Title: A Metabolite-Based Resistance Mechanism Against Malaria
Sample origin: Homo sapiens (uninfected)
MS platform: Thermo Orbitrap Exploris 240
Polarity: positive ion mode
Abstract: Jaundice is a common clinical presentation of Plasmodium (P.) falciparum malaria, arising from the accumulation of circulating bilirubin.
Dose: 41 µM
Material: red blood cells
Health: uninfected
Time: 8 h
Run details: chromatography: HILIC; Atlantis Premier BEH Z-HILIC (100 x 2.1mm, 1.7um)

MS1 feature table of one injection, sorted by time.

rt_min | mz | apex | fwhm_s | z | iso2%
9.00 | 470.811 | 8.3e4 | 6 | - | -
9.00 | 303.883 | 8.3e4 | 6 | - | -
9.00 | 276.999 | 7.5e4 | 6 | - | -
9.00 | 469.108 | 7.1e4 | 5 | - | -
9.02 | 432.171 | 4.3e5 | 10 | 1 | 7
9.02 | 678.335 | 4.2e5 | 8 | 1 | -
9.02 | 525.284 | 3.0e5 | 6 | 1 | -
9.02 | 569.248 | 2.8e5 | 11 | 1 | -
9.02 | 700.317 | 2.0e5 | 10 | 1 | -
9.02 | 454.153 | 1.6e5 | 11 | 1 | -
9.02 | 809.404 | 1.6e5 | 6 | 1 | -
9.02 | 612.800 | 1.3e5 | 8 | - | -
9.02 | 301.101 | 1.3e5 | 10 | - | -
9.02 | 563.240 | 9.1e4 | 10 | 1 | -
9.02 | 162.076 | 7.8e4 | 90 | - | -
9.02 | 547.767 | 7.2e4 | 8 | - | -
9.02 | 620.787 | 6.4e4 | 7 | - | -
9.02 | 694.309 | 6.1e4 | 6 | - | -
9.03 | 323.083 | 1.5e5 | 12 | - | -
9.03 | 356.196 | 8.3e4 | 5 | - | -
9.03 | 263.155 | 6.9e4 | 9 | - | -
9.05 | 132.080 | 5.7e5 | 6 | - | -
9.05 | 132.057 | 8.4e4 | 11 | - | -
9.06 | 72.081 | 2.9e5 | 6 | - | -
9.06 | 94.062 | 2.6e5 | 10 | - | -
9.06 | 102.127 | 2.4e5 | 36 | - | -
9.06 | 120.065 | 1.8e5 | 3 | - | -
9.08 | 184.180 | 2.4e5 | 13 | - | -
9.11 | 118.086 | 4.3e5 | 12 | - | -
9.11 | 139.123 | 3.4e5 | 68 | - | -
9.11 | 182.165 | 1.8e5 | 38 | - | -
9.13 | 88.075 | 2.4e5 | 8 | 1 | -
9.14 | 204.123 | 6.3e4 | 42 | - | -
9.16 | 130.159 | 3.3e5 | 33 | - | -
9.17 | 148.004 | 7.8e4 | 7 | - | -
9.19 | 247.108 | 3.6e5 | 11 | 1 | 4
9.19 | 169.985 | 3.3e5 | 8 | - | -
9.19 | 162.112 | 2.4e5 | 48 | - | -
9.19 | 185.959 | 1.8e5 | 8 | - | -
9.19 | 164.029 | 1.5e5 | 11 | - | -
